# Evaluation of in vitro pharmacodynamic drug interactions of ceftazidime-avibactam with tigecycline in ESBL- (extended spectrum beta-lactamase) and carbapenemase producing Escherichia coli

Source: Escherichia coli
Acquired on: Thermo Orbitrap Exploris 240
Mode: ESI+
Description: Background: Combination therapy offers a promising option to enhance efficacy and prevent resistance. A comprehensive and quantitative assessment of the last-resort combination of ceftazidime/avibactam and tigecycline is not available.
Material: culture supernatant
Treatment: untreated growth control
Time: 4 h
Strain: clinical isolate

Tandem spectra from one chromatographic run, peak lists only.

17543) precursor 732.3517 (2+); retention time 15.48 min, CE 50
171.0770 ... 13; 200.4892 ... 11; 228.4031 ... 100; 228.4359 ... 63; 582.3005 ... 25; 732.3616 ... 20

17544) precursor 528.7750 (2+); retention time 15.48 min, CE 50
129.1029 ... 13; 187.1073 ... 9; 221.0964 ... 8; 228.3958 ... 28; 228.4279 ... 100; 390.3940 ... 8
395.5744 ... 7; 565.8562 ... 9

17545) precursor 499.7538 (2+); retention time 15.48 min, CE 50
107.7944 ... 6; 228.4097 ... 100; 228.4406 ... 11; 229.6303 ... 7; 316.6791 ... 7; 645.3305 ... 8

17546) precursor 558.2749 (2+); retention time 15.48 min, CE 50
119.1263 ... 15; 129.0662 ... 15; 129.1022 ... 26; 228.4176 ... 100; 730.3876 ... 26; 737.4478 ... 16
1112.3761 ... 17

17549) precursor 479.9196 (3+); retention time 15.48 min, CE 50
164.8201 ... 26; 228.3080 ... 21; 228.4210 ... 100; 335.8082 ... 21

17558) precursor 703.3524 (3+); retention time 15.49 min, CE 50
171.0754 ... 7; 228.4176 ... 100; 276.0613 ... 7; 703.3557 ... 27

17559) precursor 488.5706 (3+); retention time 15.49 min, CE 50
166.4911 ... 16; 228.4262 ... 100; 244.5928 ... 15; 1101.8033 ... 16

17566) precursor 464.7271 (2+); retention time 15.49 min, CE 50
228.4279 ... 100; 228.4462 ... 23; 318.2195 ... 26; 356.7426 ... 29; 450.5344 ... 27

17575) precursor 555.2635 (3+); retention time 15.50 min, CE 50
167.5504 ... 18; 187.1080 ... 40; 224.6019 ... 17; 228.4072 ... 100; 567.9084 ... 17; 605.7820 ... 41
642.3743 ... 19; 920.2726 ... 18

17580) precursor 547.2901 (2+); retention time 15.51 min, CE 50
129.1025 ... 61; 164.7462 ... 50; 228.4099 ... 91; 309.3351 ... 55; 340.2530 ... 60; 353.6801 ... 51
434.9372 ... 55; 609.3143 ... 100

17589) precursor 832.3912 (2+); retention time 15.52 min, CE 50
152.0818 ... 10; 187.1070 ... 14; 228.3994 ... 62; 228.4320 ... 100; 254.6253 ... 13; 280.6420 ... 11
344.0973 ... 13; 364.9265 ... 11; 832.3868 ... 60; 895.6937 ... 13

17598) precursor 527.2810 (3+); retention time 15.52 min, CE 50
228.4077 ... 100; 228.4319 ... 53; 237.0445 ... 48; 387.5748 ... 44; 480.3606 ... 40; 572.2113 ... 49
1188.9985 ... 51

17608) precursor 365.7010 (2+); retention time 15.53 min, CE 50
85.8871 ... 52; 129.1012 ... 75; 133.9187 ... 50; 228.4031 ... 100; 228.4323 ... 82; 663.7971 ... 57

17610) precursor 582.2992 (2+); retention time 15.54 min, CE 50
127.0868 ... 18; 171.0766 ... 23; 197.1033 ... 33; 197.2768 ... 18; 228.3998 ... 73; 228.4329 ... 100
582.2924 ... 71; 683.3434 ... 20; 950.4552 ... 25; 1051.8259 ... 19

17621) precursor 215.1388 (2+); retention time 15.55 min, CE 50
60.0557 ... 3; 70.0650 ... 100; 72.0805 ... 4; 116.0711 ... 2; 132.0658 ... 1; 169.1330 ... 1
175.1196 ... 2; 215.1392 ... 5; 228.4181 ... 3

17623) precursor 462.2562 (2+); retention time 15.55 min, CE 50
127.0867 ... 69; 129.1024 ... 78; 147.1130 ... 59; 169.1086 ... 86; 244.1656 ... 88; 455.2368 ... 100
462.2561 ... 91; 595.3323 ... 65; 652.3571 ... 80; 680.3468 ... 94

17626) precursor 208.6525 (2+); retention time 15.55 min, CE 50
60.0554 ... 17; 70.0650 ... 100; 84.0443 ... 15; 84.0808 ... 97; 86.0965 ... 34; 112.0870 ... 16
181.0979 ... 15; 228.4026 ... 81; 228.4352 ... 59; 332.6916 ... 13

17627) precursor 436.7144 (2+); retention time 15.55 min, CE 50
228.4012 ... 96; 228.4334 ... 100; 326.2891 ... 19; 381.2699 ... 20; 637.1227 ... 20

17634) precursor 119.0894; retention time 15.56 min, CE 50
42.7470 ... 34; 43.2827 ... 33; 45.0571 ... 35; 54.8855 ... 31; 68.4374 ... 33; 71.1474 ... 33
73.0840 ... 100; 103.0542 ... 52; 105.8027 ... 38

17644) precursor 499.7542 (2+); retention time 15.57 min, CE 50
106.5214 ... 5; 115.0868 ... 7; 155.0812 ... 6; 228.4174 ... 100; 261.7151 ... 8; 360.8451 ... 6
458.5140 ... 6; 704.7739 ... 6; 830.3094 ... 7

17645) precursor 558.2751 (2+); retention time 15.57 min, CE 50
129.1024 ... 18; 159.0056 ... 9; 174.3590 ... 9; 228.4014 ... 100; 228.4336 ... 100; 314.8347 ... 9
351.3793 ... 9; 730.3682 ... 12

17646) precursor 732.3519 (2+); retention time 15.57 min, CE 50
187.1298 ... 5; 193.3902 ... 5; 228.4093 ... 100; 228.4408 ... 17; 422.5266 ... 5; 607.9221 ... 5
620.3836 ... 5; 732.3532 ... 5; 1016.8310 ... 5; 1329.4204 ... 5

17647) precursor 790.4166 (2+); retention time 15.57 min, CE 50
228.3968 ... 39; 228.4290 ... 100; 562.3128 ... 12; 562.8089 ... 8; 718.0388 ... 6; 790.4179 ... 12
1180.9169 ... 6; 1205.7136 ... 7; 1344.0829 ... 6; 1436.1791 ... 7

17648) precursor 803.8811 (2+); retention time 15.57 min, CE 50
152.4784 ... 20; 183.3083 ... 19; 221.0924 ... 18; 224.0168 ... 19; 228.4062 ... 100; 228.4364 ... 36
283.2645 ... 26; 399.9875 ... 23; 803.8885 ... 61; 1528.8740 ... 25

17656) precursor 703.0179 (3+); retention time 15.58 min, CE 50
171.0763 ... 33; 228.4146 ... 100; 383.4372 ... 26; 468.8476 ... 26; 691.3385 ... 25; 703.0197 ... 91
918.4546 ... 34; 1168.8549 ... 31; 1612.0592 ... 28

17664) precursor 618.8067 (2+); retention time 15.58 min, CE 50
171.0492 ... 14; 197.1022 ... 24; 228.4027 ... 100; 228.4354 ... 61; 307.6548 ... 14; 470.9232 ... 14
618.8098 ... 35

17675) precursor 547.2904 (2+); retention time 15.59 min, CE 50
127.0870 ... 29; 129.1015 ... 37; 228.4105 ... 100; 250.5467 ... 16; 285.1658 ... 20; 310.2910 ... 16
346.4183 ... 16; 581.3143 ... 34; 609.3109 ... 57; 876.4355 ... 17

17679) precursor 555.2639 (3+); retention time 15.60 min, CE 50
228.4178 ... 100; 237.6271 ... 45; 595.3145 ... 49; 913.9043 ... 47; 1048.2825 ... 57; 1095.4066 ... 47

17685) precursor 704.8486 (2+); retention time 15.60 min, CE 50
171.2835 ... 11; 187.1065 ... 14; 221.5189 ... 10; 228.4175 ... 100; 297.3395 ... 10; 431.5185 ... 10
704.8502 ... 24

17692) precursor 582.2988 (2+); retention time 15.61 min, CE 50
127.0867 ... 28; 143.0817 ... 18; 155.0816 ... 18; 171.0760 ... 35; 197.1031 ... 43; 228.4040 ... 16
582.2984 ... 100; 651.3209 ... 20; 683.3445 ... 16; 950.4738 ... 29

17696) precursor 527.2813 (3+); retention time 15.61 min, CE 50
173.1242 ... 30; 228.4034 ... 100; 228.4344 ... 71; 454.4985 ... 28; 561.2231 ... 36; 654.8428 ... 77
689.2924 ... 31

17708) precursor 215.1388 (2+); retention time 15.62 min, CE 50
70.0650 ... 100; 72.0808 ... 3; 116.0709 ... 1; 187.1241 ... 1; 215.1393 ... 4; 228.4126 ... 2

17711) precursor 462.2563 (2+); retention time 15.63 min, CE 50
113.3698 ... 25; 147.1129 ... 35; 228.4267 ... 100; 595.3273 ... 32

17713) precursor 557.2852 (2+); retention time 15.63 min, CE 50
127.0879 ... 19; 129.1025 ... 45; 138.3528 ... 19; 228.4093 ... 100; 296.6387 ... 18; 517.4060 ... 20
842.4479 ... 19; 927.4736 ... 25

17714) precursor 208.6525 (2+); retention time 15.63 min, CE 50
60.0554 ... 17; 70.0648 ... 100; 79.2905 ... 15; 84.0807 ... 64; 86.0969 ... 16; 146.2279 ... 13
147.8652 ... 13; 228.4001 ... 39; 228.4324 ... 49; 273.7250 ... 14

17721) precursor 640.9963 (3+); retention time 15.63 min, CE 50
228.3686 ... 23; 228.4165 ... 100; 451.8848 ... 21; 553.1834 ... 23

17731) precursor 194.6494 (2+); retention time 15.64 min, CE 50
56.0494 ... 3; 67.0542 ... 3; 69.0699 ... 6; 70.0652 ... 7; 84.0806 ... 100; 85.0842 ... 9
86.0963 ... 19; 129.1024 ... 6; 228.3987 ... 6; 228.4296 ... 12

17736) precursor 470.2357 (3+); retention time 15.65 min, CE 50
162.3286 ... 7; 172.9600 ... 7; 228.4175 ... 100; 247.7902 ... 6; 597.8091 ... 11

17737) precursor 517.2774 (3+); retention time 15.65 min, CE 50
152.0815 ... 12; 163.9067 ... 10; 187.8867 ... 11; 228.4175 ... 100; 536.3171 ... 9; 1243.0538 ... 11

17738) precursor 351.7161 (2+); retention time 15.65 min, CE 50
84.0806 ... 46; 91.2098 ... 28; 140.9236 ... 32; 228.3998 ... 60; 228.4299 ... 100; 535.1233 ... 36
554.1363 ... 33; 697.9101 ... 29

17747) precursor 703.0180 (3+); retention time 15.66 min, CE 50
170.6915 ... 13; 228.4240 ... 100; 310.3814 ... 12; 622.6890 ... 13; 703.0205 ... 29; 940.8287 ... 19

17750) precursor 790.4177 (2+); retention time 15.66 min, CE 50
228.4008 ... 100; 228.4332 ... 96; 243.5987 ... 28; 790.4237 ... 88

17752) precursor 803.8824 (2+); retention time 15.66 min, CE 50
164.4201 ... 9; 228.4093 ... 100; 228.4402 ... 15; 232.8881 ... 10; 396.5689 ... 8; 727.0730 ... 9
761.5528 ... 9; 803.8843 ... 13; 830.4117 ... 11

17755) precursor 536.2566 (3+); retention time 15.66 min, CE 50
153.7776 ... 29; 228.4180 ... 100; 253.0709 ... 23; 888.0106 ... 28

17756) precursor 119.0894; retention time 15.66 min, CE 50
40.3082 ... 40; 41.3630 ... 45; 41.5254 ... 45; 49.9033 ... 40; 73.0841 ... 100; 88.9134 ... 55

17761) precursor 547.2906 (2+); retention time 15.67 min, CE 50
129.1027 ... 14; 228.4021 ... 100; 228.4350 ... 79; 285.1633 ... 12; 394.9802 ... 10; 402.5009 ... 10
609.3135 ... 24

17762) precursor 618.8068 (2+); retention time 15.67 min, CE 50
197.1036 ... 35; 228.4061 ... 100; 244.1326 ... 25; 337.9875 ... 20; 360.9751 ... 17; 618.8071 ... 74
1205.4252 ... 22

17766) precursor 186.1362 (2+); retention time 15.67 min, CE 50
56.0494 ... 5; 67.0545 ... 2; 69.0698 ... 8; 70.0653 ... 2; 84.0806 ... 100; 85.0839 ... 10
86.0964 ... 12; 87.0999 ... 1; 129.1026 ... 5; 228.4175 ... 13

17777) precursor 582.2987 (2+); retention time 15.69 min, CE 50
127.0864 ... 22; 140.0819 ... 15; 143.0815 ... 29; 171.0762 ... 32; 197.1029 ... 43; 390.7033 ... 17
582.2996 ... 100; 651.3206 ... 19; 683.3486 ... 26; 950.4678 ... 31

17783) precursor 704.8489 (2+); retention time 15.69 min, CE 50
187.1085 ... 17; 194.9148 ... 14; 222.8457 ... 13; 228.4269 ... 100; 396.1401 ... 14; 704.8482 ... 67

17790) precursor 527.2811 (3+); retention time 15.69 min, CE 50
228.4178 ... 80; 313.6430 ... 62; 457.0084 ... 63; 491.9640 ... 65; 634.3104 ... 73; 654.8423 ... 100
977.7402 ... 80; 1452.1451 ... 71

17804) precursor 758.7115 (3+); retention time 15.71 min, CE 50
162.3360 ... 15; 228.4182 ... 100; 513.7122 ... 19; 682.7545 ... 22

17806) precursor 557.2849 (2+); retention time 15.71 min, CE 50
133.7484 ... 8; 183.6790 ... 7; 228.4174 ... 100; 430.3187 ... 6; 431.0790 ... 7; 570.7465 ... 8
927.4791 ... 10

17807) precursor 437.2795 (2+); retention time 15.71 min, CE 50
110.1985 ... 29; 129.1022 ... 42; 178.8176 ... 27; 228.3988 ... 51; 228.4299 ... 100; 385.3521 ... 25

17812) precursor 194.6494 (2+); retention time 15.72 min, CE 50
56.0494 ... 3; 67.0542 ... 2; 69.0698 ... 7; 84.0806 ... 100; 85.0838 ... 2; 86.0963 ... 18
129.1019 ... 7; 147.1121 ... 1; 243.1700 ... 1; 260.1964 ... 2

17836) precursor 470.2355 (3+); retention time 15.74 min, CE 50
171.0196 ... 15; 228.4274 ... 100; 313.7151 ... 16; 514.9948 ... 16; 597.7983 ... 19; 611.8023 ... 21
827.1061 ... 16

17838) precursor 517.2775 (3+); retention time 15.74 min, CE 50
162.1651 ... 9; 228.3964 ... 31; 228.4285 ... 100; 680.3299 ... 11

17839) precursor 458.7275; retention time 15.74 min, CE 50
70.0651 ... 45; 84.0807 ... 100; 86.0602 ... 43; 129.1024 ... 56; 170.0776 ... 29; 269.7027 ... 27

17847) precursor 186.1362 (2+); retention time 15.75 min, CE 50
56.0494 ... 4; 67.0541 ... 1; 69.0698 ... 7; 84.0807 ... 100; 85.0841 ... 2; 86.0964 ... 13
129.1023 ... 5; 163.1334 ... 1; 186.1357 ... 2; 243.1693 ... 1

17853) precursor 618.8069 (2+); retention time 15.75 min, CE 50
182.7648 ... 18; 228.3964 ... 26; 228.4279 ... 100; 273.0635 ... 19; 554.7764 ... 22; 618.8073 ... 50
651.4363 ... 19; 909.0566 ... 19; 913.3809 ... 19; 1036.5162 ... 22

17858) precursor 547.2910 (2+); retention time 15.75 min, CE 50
116.2398 ... 13; 145.7987 ... 16; 175.0564 ... 15; 209.2800 ... 13; 214.8135 ... 18; 228.4075 ... 100
228.4388 ... 32; 283.7021 ... 14; 559.7618 ... 16; 649.2049 ... 15

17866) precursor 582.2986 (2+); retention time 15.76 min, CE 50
127.0870 ... 16; 143.0820 ... 18; 171.0760 ... 25; 197.1036 ... 31; 228.4119 ... 32; 390.7066 ... 19
582.2990 ... 100; 651.3217 ... 15; 683.3500 ... 12; 950.4755 ... 21

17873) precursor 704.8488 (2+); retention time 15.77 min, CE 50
185.5539 ... 30; 191.5965 ... 29; 228.4001 ... 87; 228.4327 ... 100; 263.0176 ... 31; 323.0228 ... 29
428.4105 ... 32; 583.1418 ... 28; 704.8495 ... 72; 1171.9126 ... 28

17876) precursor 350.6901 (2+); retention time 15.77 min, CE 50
77.0877 ... 40; 79.0531 ... 37; 84.0803 ... 79; 107.7898 ... 41; 228.4030 ... 100; 228.4328 ... 74
384.8236 ... 43; 457.2121 ... 36; 539.1652 ... 42; 611.9167 ... 37

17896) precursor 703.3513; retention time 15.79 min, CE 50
101.4037 ... 7; 160.9200 ... 7; 228.4173 ... 100; 544.4090 ... 6; 612.0415 ... 6

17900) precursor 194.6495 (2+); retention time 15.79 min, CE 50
56.0495 ... 4; 67.0543 ... 5; 69.0696 ... 7; 70.0651 ... 3; 84.0806 ... 100; 85.0841 ... 3
86.0962 ... 17; 129.1022 ... 6; 228.4164 ... 3; 240.1728 ... 2

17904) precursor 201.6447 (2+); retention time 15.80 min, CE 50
70.0650 ... 59; 72.0807 ... 35; 84.0806 ... 100; 112.0865 ... 9; 129.1019 ... 11; 133.4504 ... 7
157.1084 ... 10; 175.1191 ... 13; 228.4063 ... 22; 274.1872 ... 8

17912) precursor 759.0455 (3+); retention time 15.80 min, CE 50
228.4098 ... 100; 269.9073 ... 18; 312.2672 ... 18; 498.9786 ... 17; 569.6030 ... 16; 620.6038 ... 16
1081.1129 ... 17; 1653.9524 ... 21; 2202.3137 ... 21

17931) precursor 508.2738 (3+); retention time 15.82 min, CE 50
156.9765 ... 24; 173.2432 ... 28; 180.8882 ... 26; 188.9858 ... 26; 212.1105 ... 24; 219.2160 ... 28
228.4076 ... 100; 228.4634 ... 34; 266.7235 ... 25; 626.3242 ... 34

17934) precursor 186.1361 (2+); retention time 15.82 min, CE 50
56.0495 ... 5; 69.0698 ... 9; 69.5695 ... 2; 84.0806 ... 100; 85.0841 ... 4; 86.0961 ... 11
97.1513 ... 3; 102.2155 ... 2; 228.4066 ... 4; 256.6454 ... 2

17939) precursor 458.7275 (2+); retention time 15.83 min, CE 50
102.0549 ... 7; 111.7562 ... 8; 126.2992 ... 8; 129.1023 ... 18; 141.0655 ... 13; 228.4074 ... 100
228.4390 ... 22; 279.5664 ... 7; 408.8084 ... 7; 577.2856 ... 7

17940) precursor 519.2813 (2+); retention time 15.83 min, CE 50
129.1027 ... 7; 176.8141 ... 5; 211.1205 ... 5; 228.4173 ... 100; 552.2913 ... 7

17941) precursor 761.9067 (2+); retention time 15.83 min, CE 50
157.5610 ... 19; 228.4053 ... 100; 228.4363 ... 36; 360.0090 ... 22; 507.2867 ... 19; 533.7905 ... 19
588.8491 ... 22; 761.9073 ... 40

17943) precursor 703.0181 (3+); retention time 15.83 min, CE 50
228.4176 ... 100; 613.6973 ... 15; 645.0739 ... 18; 693.0282 ... 17; 703.0152 ... 19; 1859.7771 ... 20

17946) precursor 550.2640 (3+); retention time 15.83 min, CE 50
168.2157 ... 7; 192.4036 ... 6; 228.4174 ... 100; 279.4334 ... 6; 1225.8368 ... 7

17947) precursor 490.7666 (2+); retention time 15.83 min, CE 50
123.8937 ... 6; 226.8245 ... 5; 228.4077 ... 100; 228.4395 ... 22

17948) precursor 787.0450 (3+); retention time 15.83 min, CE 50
207.1593 ... 25; 228.3976 ... 100; 228.4476 ... 81; 228.5117 ... 26; 368.3984 ... 25; 636.7821 ... 37
1170.2096 ... 33

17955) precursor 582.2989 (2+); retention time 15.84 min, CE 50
127.0865 ... 29; 143.0806 ... 28; 144.9569 ... 27; 171.0759 ... 46; 197.1038 ... 56; 203.9252 ... 28
228.4309 ... 58; 465.6518 ... 30; 582.2979 ... 100; 683.3435 ... 37

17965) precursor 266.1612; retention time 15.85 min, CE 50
50.6668 ... 6; 56.3339 ... 5; 60.5617 ... 6; 62.7886 ... 7; 84.0808 ... 18; 110.0707 ... 33
228.4176 ... 100; 249.1331 ... 9

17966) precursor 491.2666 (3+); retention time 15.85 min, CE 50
189.1620 ... 27; 216.4311 ... 22; 228.3688 ... 30; 228.4260 ... 100; 248.2264 ... 23; 260.3965 ... 27
283.4741 ... 24; 355.4980 ... 24; 1231.3507 ... 29

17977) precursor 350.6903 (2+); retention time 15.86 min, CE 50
84.0807 ... 25; 85.6243 ... 21; 117.8969 ... 20; 143.0101 ... 21; 216.5395 ... 22; 228.3999 ... 56
228.4321 ... 100; 298.3135 ... 22

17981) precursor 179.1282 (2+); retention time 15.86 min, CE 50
55.0545 ... 4; 56.0495 ... 6; 72.0807 ... 16; 84.0806 ... 100; 96.7323 ... 2; 129.1022 ... 6
130.0857 ... 16; 147.1129 ... 10; 228.3936 ... 4; 228.4246 ... 40

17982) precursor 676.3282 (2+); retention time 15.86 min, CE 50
228.4173 ... 100; 319.8463 ... 20; 352.1531 ... 23; 422.8592 ... 24; 577.9355 ... 20; 593.1044 ... 19

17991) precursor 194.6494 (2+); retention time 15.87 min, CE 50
54.3376 ... 10; 59.7525 ... 10; 76.4668 ... 9; 84.0806 ... 100; 86.0965 ... 18; 100.7378 ... 10
152.3068 ... 10; 228.4073 ... 15; 249.0931 ... 10

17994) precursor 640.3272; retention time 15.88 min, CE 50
70.0650 ... 100; 76.0289 ... 26; 84.0807 ... 39; 86.0611 ... 30; 187.1084 ... 39; 197.8973 ... 28
243.7228 ... 32; 309.1458 ... 28; 364.4171 ... 31; 640.3268 ... 32

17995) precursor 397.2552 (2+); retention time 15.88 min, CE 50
84.0805 ... 43; 91.3015 ... 9; 101.1078 ... 10; 110.0710 ... 62; 129.1025 ... 16; 156.0767 ... 52
228.4174 ... 100; 269.6354 ... 9; 348.6499 ... 8; 387.1023 ... 8

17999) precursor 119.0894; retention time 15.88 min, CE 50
47.9361 ... 35; 54.9510 ... 32; 73.0842 ... 100; 91.9354 ... 35

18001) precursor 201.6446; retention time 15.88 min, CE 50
53.3686 ... 46; 84.0806 ... 100; 87.9821 ... 46; 88.7864 ... 44; 94.8274 ... 42; 95.2371 ... 52
134.0610 ... 43; 146.4016 ... 45

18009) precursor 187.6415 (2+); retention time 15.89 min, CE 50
72.0809 ... 19; 72.8296 ... 15; 84.0805 ... 21; 85.1805 ... 18; 86.0964 ... 67; 120.0810 ... 18
228.4049 ... 100; 228.4370 ... 49; 269.7635 ... 16; 273.4625 ... 14

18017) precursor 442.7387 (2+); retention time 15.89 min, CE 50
100.7364 ... 5; 103.4200 ... 6; 127.0875 ... 6; 129.1028 ... 10; 228.4123 ... 100; 267.4586 ... 6
525.9920 ... 7

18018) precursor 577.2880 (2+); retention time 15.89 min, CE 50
186.1630 ... 27; 228.4017 ... 100; 228.4419 ... 52; 228.4657 ... 29; 232.5747 ... 32; 359.4666 ... 29
432.7340 ... 29; 731.4222 ... 27

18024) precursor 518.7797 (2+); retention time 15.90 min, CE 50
146.7211 ... 16; 155.2231 ... 19; 204.9094 ... 18; 228.4060 ... 100; 228.4368 ... 28; 541.6913 ... 15
552.2835 ... 27; 610.2535 ... 19

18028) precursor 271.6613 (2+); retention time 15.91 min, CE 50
62.7885 ... 4; 70.0650 ... 64; 94.5099 ... 6; 114.6779 ... 5; 127.0871 ... 8; 140.0822 ... 5
183.0764 ... 4; 228.4176 ... 100; 458.2433 ... 4; 465.3682 ... 4

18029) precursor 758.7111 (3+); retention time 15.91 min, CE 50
228.4060 ... 100; 228.4378 ... 38; 304.8512 ... 7; 911.9624 ... 7; 912.4415 ... 7

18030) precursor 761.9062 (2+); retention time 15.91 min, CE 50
228.4258 ... 100; 443.5044 ... 18; 533.7925 ... 19; 761.8989 ... 23; 1360.5125 ... 18

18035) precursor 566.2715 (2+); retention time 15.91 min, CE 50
129.1029 ... 24; 129.2281 ... 13; 168.3193 ... 13; 187.1086 ... 15; 228.4255 ... 100; 420.2458 ... 15
725.7820 ... 14

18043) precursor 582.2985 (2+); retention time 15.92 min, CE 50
228.4225 ... 100; 341.7760 ... 70; 476.5421 ... 54

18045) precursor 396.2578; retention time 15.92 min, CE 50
93.9178 ... 25; 151.0844 ... 64; 169.0957 ... 32; 268.1630 ... 100; 396.2608 ... 97

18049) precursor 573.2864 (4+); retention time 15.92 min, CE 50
191.9017 ... 22; 228.4023 ... 100; 228.4349 ... 74; 235.8652 ... 24; 245.6460 ... 23; 584.6309 ... 24
690.0688 ... 26; 890.2405 ... 26; 1652.5735 ... 29

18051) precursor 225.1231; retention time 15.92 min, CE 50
58.0650 ... 100; 84.0445 ... 66; 86.0965 ... 75; 168.0691 ... 50; 225.1261 ... 58
